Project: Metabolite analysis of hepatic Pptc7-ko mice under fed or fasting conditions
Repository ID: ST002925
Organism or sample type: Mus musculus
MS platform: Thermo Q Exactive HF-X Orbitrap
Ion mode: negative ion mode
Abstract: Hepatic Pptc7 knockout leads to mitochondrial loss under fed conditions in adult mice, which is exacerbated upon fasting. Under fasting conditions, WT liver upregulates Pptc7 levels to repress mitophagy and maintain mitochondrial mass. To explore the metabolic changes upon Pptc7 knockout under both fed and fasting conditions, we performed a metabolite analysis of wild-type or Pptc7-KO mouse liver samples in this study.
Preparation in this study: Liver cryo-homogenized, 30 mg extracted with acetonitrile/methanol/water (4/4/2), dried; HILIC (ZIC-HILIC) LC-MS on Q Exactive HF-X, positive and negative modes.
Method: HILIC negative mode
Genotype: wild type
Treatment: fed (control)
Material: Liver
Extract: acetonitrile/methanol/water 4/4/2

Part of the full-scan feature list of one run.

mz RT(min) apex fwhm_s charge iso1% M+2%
143.991 0.07 7.8e6 29 - - -
112.985 0.07 6.7e6 25 - - -
141.016 0.23 5.4e7 29 - - -
155.001 0.23 4.2e7 29 1 2 1
310.902 0.23 2.2e7 25 - - -
314.928 0.23 7.2e6 26 - - -
285.117 0.39 7.8e6 2 1 13 -
328.071 0.41 1.2e7 3 1 12 12
473.282 0.42 3.7e7 2 1 30 19
321.210 0.42 3.5e7 2 1 17 -
464.269 0.42 7.4e6 3 - - -
293.179 0.43 4.2e8 2 1 15 4
337.205 0.43 1.5e8 2 1 18 -
479.320 0.43 1.8e7 2 1 31 -
312.094 0.43 1.3e7 4 - - -
493.336 0.43 9.4e6 2 - - -
547.307 0.43 8.8e6 2 - - -
320.009 0.43 8.5e6 2 - - -
465.304 0.44 6.0e8 2 1 30 3
265.148 0.44 5.6e8 2 1 13 4
309.174 0.44 1.6e8 2 1 15 -
381.231 0.44 8.9e7 2 1 20 3
463.289 0.44 4.4e7 2 1 31 -
477.304 0.44 1.7e7 2 1 33 -
225.062 0.44 5.5e6 2 - - -
353.200 0.44 1.0e8 2 1 18 -
425.258 0.44 6.5e7 2 1 22 -
335.059 0.44 2.6e7 2 1 18 -
450.289 0.44 1.7e7 2 1 22 -
437.258 0.44 1.7e7 2 1 28 -
479.284 0.44 5.3e6 3 1 24 -
339.199 0.45 1.7e9 2 1 22 4
409.226 0.45 5.2e7 2 1 23 -
432.278 0.45 4.5e7 3 1 31 -
397.226 0.45 4.1e7 2 1 21 -
361.132 0.45 3.0e7 2 1 15 6
588.467 0.45 2.8e7 3 1 34 -
469.284 0.45 2.5e7 2 - - -
421.203 0.45 1.4e7 2 1 25 -
338.796 0.45 1.1e7 2 - - -
339.599 0.45 5.7e6 2 - - -
325.184 0.46 1.0e9 2 1 20 4
574.451 0.46 5.7e7 2 1 36 6
602.446 0.46 2.2e7 3 1 33 -
441.252 0.46 1.8e7 2 - - -
513.310 0.46 1.3e7 2 - - -
560.435 0.46 1.2e7 2 1 34 -
616.462 0.46 8.7e6 3 1 47 -
481.299 0.46 8.6e6 3 1 23 -
304.031 0.46 8.0e6 3 - - -
183.011 0.46 8.0e6 2 - - -
324.805 0.46 7.3e6 2 - - -
407.187 0.46 6.1e6 2 - - -
311.169 0.47 4.4e8 2 1 18 4
297.153 0.47 1.1e8 2 1 17 -
249.149 0.47 3.9e7 2 1 16 -
252.073 0.47 3.4e7 2 - - -
493.153 0.47 2.4e7 3 1 34 -
700.437 0.47 1.5e7 2 - - -
277.144 0.47 1.2e7 2 - - -
337.184 0.47 1.1e7 3 1 25 -
714.452 0.47 1.0e7 2 - - -
485.280 0.47 9.8e6 5 - - -
323.168 0.47 9.1e6 3 - - -
588.430 0.47 5.9e6 2 - - -
296.099 0.48 7.3e7 2 1 13 9
437.240 0.48 6.4e7 4 1 23 3
390.240 0.48 5.8e7 3 1 20 -
604.462 0.48 5.4e7 2 1 35 -
301.159 0.48 3.7e7 2 1 27 -
618.477 0.48 2.3e7 2 1 36 -
405.222 0.48 2.1e7 3 1 31 -
590.446 0.48 2.0e7 2 1 33 -
358.169 0.48 1.5e7 2 - - -
233.154 0.48 1.2e7 2 - - -
353.179 0.48 9.2e6 2 - - -
116.928 0.48 8.3e6 31 - - -
82.953 0.48 8.2e6 33 - - -
395.243 0.48 6.7e6 2 - - -
497.294 0.48 6.5e6 3 1 39 -
374.245 0.49 1.9e9 3 1 23 3
434.266 0.49 2.2e8 3 1 25 4
236.096 0.49 1.8e8 2 1 8 4
303.200 0.49 6.0e7 2 1 17 5
417.250 0.49 3.1e7 3 1 21 -
244.101 0.49 2.6e7 2 - - -
373.777 0.49 1.3e7 3 3 37 -
188.111 0.49 1.0e7 2 - - -
211.133 0.49 9.3e6 2 - - -
475.200 0.49 8.6e6 2 - - -
419.211 0.49 7.2e6 2 - - -
239.059 0.49 6.1e6 4 - - -
417.322 0.50 1.5e8 2 1 26 3
377.070 0.50 1.4e8 3 1 19 4
275.168 0.50 1.2e8 2 1 14 7
165.978 0.50 7.3e7 3 1 7 8
172.957 0.50 2.8e7 4 - - -
410.221 0.50 1.8e7 3 1 25 33
355.195 0.50 1.4e7 3 1 17 -
312.077 0.50 1.2e7 2 - - -
400.307 0.50 9.9e6 2 - - -
89.023 0.50 8.5e6 31 - - -
333.988 0.50 8.2e6 2 - - -
254.961 0.50 6.5e6 3 - - -
650.421 0.50 5.8e6 3 - - -
289.962 0.50 3.1e8 3 1 9 13
389.291 0.50 1.5e8 2 1 21 -
187.006 0.50 1.7e7 4 - - -
413.197 0.50 1.5e7 2 - - -
653.301 0.50 1.5e7 2 - - -
448.273 0.50 1.2e7 4 1 26 -
372.275 0.50 9.1e6 2 - - -
341.179 0.50 8.2e6 3 1 15 -
393.277 0.50 8.0e6 2 - - -
310.115 0.50 5.4e6 2 - - -
303.233 0.51 6.1e8 2 1 22 2
301.217 0.51 3.7e8 3 1 21 -
473.218 0.51 1.7e8 2 1 26 5
280.122 0.51 1.0e8 2 1 13 4
678.485 0.51 6.6e7 2 1 45 -
434.238 0.51 5.2e7 2 1 28 -
676.470 0.51 4.0e7 2 1 41 -
717.437 0.51 2.1e7 2 1 57 -
351.054 0.51 1.9e7 3 1 14 -
385.236 0.51 1.3e7 2 - - -
239.128 0.51 1.1e7 2 - - -
456.203 0.51 9.8e6 3 1 32 -
715.421 0.51 9.3e6 2 1 48 -
631.494 0.51 7.5e6 2 - - -
430.263 0.51 6.4e6 2 - - -
606.383 0.51 5.6e6 2 - - -
299.201 0.52 4.8e8 2 1 21 -
281.248 0.52 3.5e8 2 1 19 -
432.221 0.52 1.9e8 2 1 25 -
329.248 0.52 1.2e8 2 1 25 -
275.143 0.52 9.8e7 2 1 12 -
248.132 0.52 9.4e7 2 1 11 -
208.101 0.52 6.5e7 2 1 8 -
305.248 0.52 3.9e7 2 1 20 -
402.232 0.52 3.4e7 2 1 19 -
331.264 0.52 3.0e7 2 - - -
309.280 0.52 3.0e7 2 - - -
351.221 0.52 2.7e7 2 1 16 -
337.311 0.52 2.7e7 2 - - -
697.468 0.52 2.7e7 2 1 41 -
267.114 0.52 1.6e7 2 1 16 -
658.516 0.52 1.5e7 2 1 49 18
311.295 0.52 1.5e7 2 - - -
288.037 0.52 1.5e7 2 1 11 -
695.453 0.52 1.5e7 2 - - -
228.000 0.52 1.5e7 3 - - -
307.264 0.52 1.5e7 2 - - -
386.237 0.52 1.3e7 2 - - -
388.253 0.52 9.9e6 2 - - -
377.090 0.52 9.1e6 5 - - -
349.002 0.52 8.0e6 4 1 20 -
365.267 0.52 7.9e6 2 - - -
449.174 0.52 7.0e6 3 1 28 -
410.238 0.52 6.2e6 2 - - -
458.237 0.52 5.5e6 3 1 44 -
657.508 0.52 5.5e6 2 - - -
339.327 0.52 5.4e6 2 - - -
327.233 0.53 8.5e8 2 1 24 -
255.233 0.53 6.0e8 2 1 17 1
283.264 0.53 4.7e8 2 1 19 2
279.233 0.53 1.9e8 2 1 20 -
400.216 0.53 3.4e7 2 1 24 -
253.217 0.53 3.2e7 2 - - -
330.174 0.53 3.0e7 2 1 17 -
277.217 0.53 2.1e7 2 - - -
669.437 0.53 1.5e7 3 1 43 -
362.237 0.53 1.3e7 2 - - -
307.191 0.53 1.2e7 2 - - -
346.169 0.53 7.6e6 2 - - -
237.186 0.53 6.6e6 2 - - -
630.485 0.53 6.6e6 3 - - -
328.158 0.53 6.3e6 2 - - -
269.248 0.53 5.6e6 3 - - -
273.985 0.54 2.5e8 3 1 10 8
297.243 0.54 2.0e7 3 1 18 -
344.190 0.54 2.0e7 2 - - -
344.153 0.54 1.9e7 3 - - -
294.138 0.54 1.8e7 3 1 13 -
227.201 0.54 1.6e7 3 - - -
374.200 0.54 1.6e7 2 - - -
354.174 0.54 1.2e7 2 - - -
337.236 0.54 9.0e6 2 - - -
372.185 0.55 1.7e7 3 1 21 -
764.551 0.55 1.6e7 2 1 47 -
197.963 0.55 1.0e7 3 - - -
299.259 0.55 6.4e6 2 - - -
394.169 0.55 6.0e6 2 - - -
112.985 0.56 4.4e9 3 1 2 -
321.044 0.56 3.3e8 3 1 15 4
248.960 0.56 1.5e8 3 1 5 -
226.978 0.56 1.3e8 2 1 5 -
150.001 0.56 1.0e8 3 1 9 5
68.995 0.56 7.1e7 3 - - -
736.519 0.56 3.0e7 2 1 47 -
172.991 0.56 2.9e7 4 1 6 -
